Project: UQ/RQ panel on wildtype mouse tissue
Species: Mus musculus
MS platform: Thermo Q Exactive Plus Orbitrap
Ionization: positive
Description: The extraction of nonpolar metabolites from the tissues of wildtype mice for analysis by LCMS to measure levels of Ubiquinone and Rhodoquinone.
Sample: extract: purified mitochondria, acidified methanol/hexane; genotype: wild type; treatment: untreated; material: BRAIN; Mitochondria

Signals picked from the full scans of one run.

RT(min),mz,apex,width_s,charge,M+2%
5.00,647.460,1.6e5,4,-,-
5.00,878.742,1.0e5,10,-,-
5.00,849.674,9.0e4,11,-,-
5.00,930.769,8.2e4,17,1,-
5.00,969.773,8.0e4,7,1,44
5.00,726.629,7.8e4,6,-,-
5.00,648.475,7.6e4,2,-,-
5.00,757.581,6.8e4,5,1,-
5.00,731.583,6.5e4,8,-,-
5.00,902.732,5.6e4,4,-,-
5.01,935.724,6.1e4,9,-,-
5.02,910.724,7.3e4,5,-,-
5.03,792.554,5.5e4,5,-,-
5.03,741.523,4.7e4,5,-,-
5.03,950.813,4.2e4,19,-,-
5.04,977.722,1.4e5,4,1,24
5.04,728.567,1.1e5,4,1,-
5.04,639.666,8.6e4,17,-,-
5.04,955.741,8.2e4,4,1,-
5.04,642.605,7.2e4,5,1,-
5.04,817.456,6.8e4,33,-,-
5.04,911.730,6.8e4,9,-,-
5.04,824.669,6.7e4,12,-,-
5.04,825.669,6.0e4,6,-,-
5.04,790.551,5.8e4,17,-,-
5.04,621.436,4.8e4,4,-,-
5.04,774.584,4.6e4,15,-,-
5.04,742.516,4.6e4,6,-,-
5.05,798.640,1.4e5,4,-,-
5.05,727.576,1.0e5,2,-,-
5.05,674.633,8.2e4,5,1,26
5.05,780.572,7.6e4,26,-,-
5.05,795.701,6.3e4,7,-,-
5.05,801.670,5.4e4,25,-,-
5.05,753.545,4.1e4,28,-,-
5.06,909.717,8.7e4,10,-,-
5.06,820.718,7.2e4,4,1,-
5.06,927.733,7.1e4,17,-,-
5.06,848.643,6.7e4,26,-,-
5.06,754.556,5.0e4,7,1,-
5.06,769.683,4.7e4,4,-,-
5.06,742.659,4.5e4,5,-,-
5.06,837.546,4.1e4,25,1,-
5.07,829.688,1.4e5,5,-,-
5.07,936.783,1.0e5,4,-,-
5.07,941.742,8.4e4,8,1,-
5.07,883.699,7.5e4,13,-,-
5.07,879.760,5.2e4,17,-,-
5.07,953.752,4.2e4,12,1,-
5.08,962.794,7.1e4,8,1,-
5.09,904.763,1.1e5,11,1,-
5.09,644.601,6.1e4,7,1,-
5.09,915.733,4.9e4,7,-,-
5.09,931.790,4.2e4,4,-,-
5.10,931.775,4.9e4,8,-,-
5.10,891.680,4.1e4,9,-,-
5.11,986.792,8.4e4,2,1,52
5.11,615.625,6.7e4,6,-,-
5.11,778.556,4.4e4,9,-,-
5.11,956.805,4.3e4,6,-,-
5.12,832.591,4.6e4,5,-,-
5.13,860.680,7.4e4,2,-,-
5.13,896.741,7.0e4,12,1,-
5.13,922.774,7.0e4,23,1,-
5.14,606.620,9.0e4,7,1,-
5.14,722.508,8.8e4,23,-,-
5.14,792.541,7.4e4,4,-,-
5.14,813.713,6.6e4,19,-,-
5.14,698.562,5.8e4,4,-,-
5.14,948.779,4.3e4,13,-,-
5.14,706.515,4.0e4,6,-,-
5.15,705.503,6.7e4,6,-,-
5.15,916.710,5.9e4,10,-,-
5.15,798.552,4.0e4,6,-,-
5.16,837.686,4.4e4,9,-,-
5.17,913.742,6.5e4,16,-,-
5.17,838.676,6.5e4,6,-,-
5.17,853.737,5.5e4,11,-,-
5.17,688.642,4.5e4,5,1,-
5.17,744.574,4.4e4,4,1,-
5.18,829.702,1.1e5,25,-,-
5.18,885.720,1.0e5,14,-,-
5.18,862.767,5.9e4,4,-,-
5.18,914.771,5.3e4,7,-,-
5.18,841.704,5.2e4,14,-,-
5.18,910.752,4.1e4,8,-,-
5.18,842.695,4.0e4,11,-,-
5.18,754.544,4.0e4,6,-,-
5.19,928.749,1.1e5,12,1,-
5.19,662.647,9.9e4,6,-,-
5.19,893.715,8.2e4,7,1,-
5.19,876.737,7.8e4,6,1,52
5.19,644.622,7.4e4,9,-,-
5.19,966.832,4.6e4,3,-,-
5.19,919.723,4.4e4,7,1,-
5.20,902.740,1.3e5,8,1,-
5.20,876.725,7.3e4,7,1,55
5.20,958.765,5.7e4,5,1,-
5.20,881.681,4.1e4,2,-,-
5.21,908.783,5.1e4,6,-,-
5.23,826.676,1.1e5,6,-,-
5.24,750.527,4.4e4,25,-,-
5.25,937.748,1.1e5,12,1,-
5.25,933.811,8.1e4,10,1,-
5.25,658.613,5.2e4,6,-,-
5.26,932.793,1.4e5,12,-,-
5.26,970.758,5.6e4,10,1,-
5.26,777.573,4.6e4,214,-,-
5.26,901.726,4.6e4,4,-,-
5.26,837.530,4.5e4,82,-,-
5.27,799.652,8.8e4,6,-,-
5.27,769.685,6.3e4,7,1,24
5.28,768.672,1.3e5,4,-,-
5.28,880.765,1.2e5,12,1,-
5.28,773.633,8.2e4,4,-,-
5.28,774.624,5.7e4,4,-,-
5.29,898.755,4.7e4,18,-,-
5.29,871.743,4.5e4,7,1,-
5.30,886.728,7.6e4,12,-,-
5.31,680.660,5.1e4,13,1,-
5.32,631.539,9.0e4,12,-,-
5.32,944.742,9.0e4,9,1,-
5.32,814.524,5.0e4,22,-,-
5.32,835.716,4.7e4,12,-,-
5.33,867.663,4.1e4,6,-,-
5.34,676.663,5.7e4,6,1,-
5.37,666.698,7.6e4,7,1,-
5.37,793.552,4.4e4,13,-,-
5.38,836.527,8.5e4,86,-,-
5.40,634.647,1.3e5,7,1,-
5.40,838.666,1.1e5,4,-,-
5.40,832.589,6.3e4,20,-,-
5.41,839.669,9.8e4,5,-,-
5.41,792.551,8.1e4,49,-,-
5.41,916.799,7.3e4,9,-,-
5.41,773.430,6.8e4,69,-,-
5.41,921.745,6.6e4,9,1,-
5.41,748.563,6.5e4,74,-,-
5.41,726.594,5.3e4,4,-,-
5.41,840.696,4.8e4,8,-,-
5.41,621.445,4.8e4,277,-,-
5.41,753.544,4.3e4,18,-,-
5.42,891.707,1.2e5,5,-,-
5.42,890.784,1.1e5,8,-,-
5.42,843.710,1.1e5,5,1,25
5.42,860.740,1.0e5,6,1,-
5.42,912.761,9.8e4,4,-,-
5.42,865.673,9.5e4,5,1,-
5.42,917.708,8.7e4,5,1,43
5.42,855.747,8.0e4,8,-,-
5.42,647.420,5.7e4,4,1,-
5.43,930.776,1.6e5,9,1,-
5.43,886.752,1.5e5,6,1,-
5.43,892.691,8.4e4,3,-,-
5.43,672.627,5.6e4,7,1,-
5.43,864.783,5.6e4,9,-,-
5.44,935.720,1.1e5,9,1,-
5.45,608.638,1.2e5,5,1,-
5.45,913.759,9.3e4,10,1,-
5.45,884.710,6.3e4,9,-,-
5.45,856.751,5.1e4,9,1,40
5.46,878.748,1.4e5,4,1,-
5.46,883.691,1.0e5,5,-,-
5.47,939.764,5.9e4,12,-,-
5.48,736.561,7.4e4,7,-,-
5.48,994.792,5.1e4,4,1,-
5.48,876.800,4.3e4,7,1,-
5.49,989.696,8.4e4,4,1,34
5.49,908.800,8.3e4,7,-,-
5.50,973.740,1.3e5,4,-,-
5.50,974.732,9.0e4,4,-,-
5.50,934.814,7.8e4,9,-,-
5.50,926.768,5.4e4,13,1,-
5.51,972.771,1.1e5,7,-,-
5.51,940.782,5.4e4,14,-,-
5.52,977.719,5.0e4,9,-,-
5.53,798.539,5.2e4,23,-,-
5.55,909.690,4.4e4,4,-,-
5.56,819.590,5.2e4,4,-,-
5.59,895.713,6.5e4,4,-,-
5.59,600.471,5.2e4,308,-,-
5.60,834.596,8.9e4,6,-,-
5.60,867.706,6.4e4,9,-,-
5.61,834.570,1.4e5,5,1,-
5.62,841.697,4.5e4,7,-,-
5.66,622.650,4.3e4,4,1,-
5.67,842.701,5.7e4,13,-,-
5.68,924.786,4.1e4,11,1,-
5.69,970.790,7.6e4,4,1,54
5.69,923.771,6.1e4,14,-,-
5.69,814.513,4.5e4,55,1,-
5.70,949.725,5.4e4,5,-,-
5.70,798.548,4.7e4,10,-,-
5.71,914.783,1.4e5,7,1,-
5.71,918.820,6.5e4,9,-,-
5.72,916.799,1.3e5,6,1,-
5.72,942.817,4.6e4,8,1,-
5.73,845.725,1.6e5,5,1,-
5.74,862.757,1.4e5,6,1,-
5.74,937.737,7.0e4,6,1,-
5.74,932.792,7.0e4,7,1,-
5.74,697.653,4.1e4,18,1,-
5.75,909.694,9.5e4,7,1,-
5.75,631.639,4.7e4,31,-,-
5.77,692.697,5.9e4,8,1,-
5.77,772.511,4.3e4,55,-,-
5.78,621.630,9.7e4,11,1,15
5.78,911.717,5.8e4,7,-,-
5.78,906.784,5.3e4,4,1,-
5.78,753.548,4.1e4,20,-,-
5.79,817.449,4.4e4,7,-,-
5.79,679.484,4.1e4,41,-,-
5.80,832.568,7.1e4,22,-,-
5.83,754.567,5.9e4,79,-,-
5.83,817.453,4.6e4,114,-,-
5.83,611.632,4.1e4,31,-,-
5.84,636.668,1.1e5,6,1,-
5.84,996.804,7.7e4,5,1,25
5.84,856.732,5.2e4,10,-,-
5.84,733.560,4.5e4,259,-,-
5.84,834.599,4.3e4,8,-,-
5.89,894.752,9.0e4,8,-,-
5.90,920.771,1.5e5,7,-,-
5.91,774.579,4.0e4,5,1,-
5.92,906.733,1.4e5,5,1,-
5.92,946.786,7.5e4,8,1,75
5.94,916.802,1.3e5,10,-,-
5.94,891.801,1.2e5,10,1,-
5.94,869.722,8.9e4,10,-,-
5.94,917.817,7.2e4,6,1,41
5.94,834.578,5.0e4,41,-,-
5.95,864.775,9.6e4,10,1,18
5.95,873.763,5.2e4,10,1,-
5.95,861.687,4.5e4,6,-,-
5.96,862.680,6.9e4,5,-,-
5.98,844.744,6.1e4,8,1,-
5.98,818.571,6.0e4,4,-,-
5.99,901.732,8.1e4,12,-,-
5.99,804.570,6.1e4,68,-,-
5.99,902.721,4.9e4,7,1,-
6.00,897.766,1.4e5,9,-,-
6.00,792.560,6.6e4,7,-,-
6.00,875.704,5.5e4,13,-,-
6.02,832.593,6.3e4,132,-,-
6.03,870.746,1.6e5,11,1,-
6.10,809.569,6.2e4,4,-,-
6.10,819.583,5.1e4,205,-,-
6.11,972.803,1.3e5,6,1,30
6.11,899.774,6.5e4,17,-,-
6.13,937.728,4.9e4,6,1,-
6.15,804.569,6.1e4,46,-,-
6.24,901.638,8.8e4,3,1,-
6.25,863.694,1.5e5,7,1,29
6.25,885.672,1.4e5,6,1,27
6.31,842.545,4.4e4,144,1,-
6.32,948.805,4.7e4,8,1,109
6.34,927.745,9.4e4,7,1,38
6.34,610.629,7.7e4,19,1,-
6.35,943.715,1.1e5,6,1,36
6.35,927.740,1.0e5,4,1,35
6.37,786.607,8.1e4,31,-,-
6.37,918.845,4.6e4,7,-,-
6.37,902.715,4.3e4,6,-,-
6.38,901.731,7.4e4,6,-,-
6.39,917.700,6.4e4,7,-,-
6.40,892.806,6.0e4,9,1,-
6.41,840.689,5.6e4,6,1,-
6.42,903.737,9.3e4,9,1,-
6.43,893.686,6.1e4,7,-,-
6.45,846.759,9.2e4,7,1,-
6.45,877.727,8.1e4,7,1,-
6.45,851.702,7.0e4,9,1,-
6.45,787.613,4.2e4,31,-,-
6.47,862.518,6.2e4,135,-,-
6.48,832.651,4.3e4,56,-,-
6.48,835.569,4.1e4,60,-,-
6.49,820.745,4.6e4,10,1,-
6.50,771.647,4.2e4,9,-,-
6.51,714.591,5.3e4,9,1,-
6.54,610.613,6.2e4,4,1,-
6.64,612.555,9.6e4,7,1,-
6.65,890.647,5.8e4,185,-,-
6.67,692.617,6.1e4,20,1,-
6.71,666.603,1.5e5,16,1,-
6.71,642.604,5.3e4,20,1,-
6.72,626.574,5.0e4,18,-,-
6.73,608.607,5.3e4,6,-,-
6.75,654.607,9.0e4,36,1,-
6.78,636.588,7.0e4,13,-,-
6.79,694.634,1.0e5,40,1,-
6.80,608.617,5.8e4,13,-,-
6.81,611.588,7.0e4,14,-,-
6.83,666.617,1.2e5,8,-,-
6.85,686.404,5.7e4,33,1,-
6.86,613.616,8.8e4,78,-,-
6.87,876.714,4.6e4,5,-,-
6.91,924.805,7.4e4,9,1,58
6.92,900.803,1.2e5,9,1,-
6.92,921.726,6.7e4,10,1,-
6.92,945.728,4.7e4,9,1,46
6.93,611.589,5.6e4,20,-,-
6.95,905.761,7.2e4,8,1,-
6.97,902.830,4.8e4,9,1,-
6.98,879.766,1.1e5,8,1,22
6.99,895.713,1.0e5,10,1,-
7.00,875.792,1.2e5,10,-,-
7.00,876.807,4.7e4,8,1,-
7.03,848.776,8.9e4,9,1,22
7.04,853.728,8.0e4,9,1,-
7.04,869.690,5.5e4,12,-,-
7.19,639.610,1.2e5,41,-,-
7.19,804.569,5.0e4,14,-,-
7.20,752.528,7.1e4,123,-,-
7.20,773.432,6.1e4,78,-,-
7.21,652.632,4.3e4,41,-,-
7.26,664.626,7.7e4,41,-,-
7.26,698.659,5.9e4,41,-,-
7.26,624.600,4.2e4,43,-,-
7.28,773.445,5.0e4,5,-,-
7.29,682.635,7.1e4,44,1,12
7.29,804.577,5.3e4,47,1,-
7.38,879.635,1.1e5,29,1,28
7.44,667.643,1.2e5,34,-,-
7.44,836.549,4.2e4,27,-,-
7.45,832.566,4.1e4,6,-,-
7.56,902.824,7.1e4,9,1,-
7.56,907.779,5.1e4,9,1,-
7.59,923.756,5.4e4,13,1,29
7.60,808.483,9.6e4,37,-,-
7.61,876.805,8.6e4,12,1,-
7.61,773.446,4.5e4,7,-,-
7.62,897.732,6.9e4,14,-,-
7.62,898.748,4.1e4,15,1,-
7.63,881.766,7.0e4,9,1,-
7.68,773.430,4.2e4,4,-,-
7.70,871.717,4.6e4,11,1,30
7.72,850.806,6.1e4,9,1,24
7.72,855.743,5.5e4,10,1,24
7.72,812.497,4.8e4,14,-,-
7.76,808.461,1.2e5,9,-,-
7.79,773.445,4.2e4,11,-,-
7.91,808.485,1.1e5,9,-,-
7.91,686.396,4.1e4,35,-,-
7.93,773.431,4.2e4,8,-,-
7.94,836.541,4.7e4,28,-,-
8.00,610.631,8.1e4,58,-,-
8.01,809.489,6.6e4,44,-,-
8.01,832.566,5.0e4,1,-,-
8.08,773.431,5.1e4,4,-,-
8.11,773.445,4.4e4,3,-,-
8.12,686.397,4.9e4,9,-,-
8.12,773.430,4.5e4,1,-,-
8.12,809.465,6.5e4,2,-,-
8.15,773.431,4.6e4,2,-,-
8.16,832.568,5.0e4,1,-,-
8.17,809.465,6.4e4,2,-,-
8.20,686.401,5.3e4,3,-,-
8.21,773.445,4.5e4,2,-,-
8.21,836.551,4.5e4,2,-,-
8.22,809.465,7.4e4,1,-,-
8.22,832.593,5.5e4,13,1,-
8.27,773.431,4.8e4,3,-,-
8.27,832.569,4.9e4,1,-,-
8.30,832.570,5.2e4,1,-,-
8.32,804.579,5.7e4,35,-,-
8.32,610.632,7.6e4,5,-,-
8.32,615.572,9.3e4,2,-,-
8.34,907.262,8.4e4,15,-,-
8.34,832.570,5.5e4,1,-,-
8.34,686.399,5.0e4,9,1,-
8.34,615.586,9.7e4,2,-,-
8.35,909.265,4.6e4,15,-,-
8.35,615.573,9.1e4,1,-,-
8.36,804.574,5.8e4,1,-,-
8.38,908.262,8.0e4,16,-,-
8.38,773.431,5.1e4,2,-,-
8.40,906.261,9.9e4,16,-,-
8.40,615.585,9.5e4,4,-,-
8.41,610.633,8.0e4,1,-,-
8.41,773.445,4.7e4,1,-,-
8.41,836.548,4.2e4,5,-,-
8.44,773.445,4.2e4,2,-,-
8.45,610.632,8.4e4,6,-,-
8.47,610.616,7.3e4,2,1,-
8.48,686.406,4.9e4,1,-,-
8.48,615.586,9.2e4,4,-,-
8.53,686.396,5.0e4,4,1,-
8.54,610.634,7.3e4,1,-,-
8.56,615.585,9.6e4,5,-,-
8.56,748.550,5.6e4,154,-,-
8.56,773.431,5.4e4,6,-,-
8.57,832.593,5.8e4,2,-,-
8.57,688.522,4.8e4,297,1,-
8.57,836.533,4.0e4,6,-,-
8.58,610.617,7.4e4,2,-,-
8.58,686.406,4.2e4,3,-,-
8.61,610.633,7.4e4,1,-,-
8.62,615.584,1.0e5,5,-,-
8.62,773.445,4.2e4,3,1,-
8.64,638.615,6.1e4,18,-,-
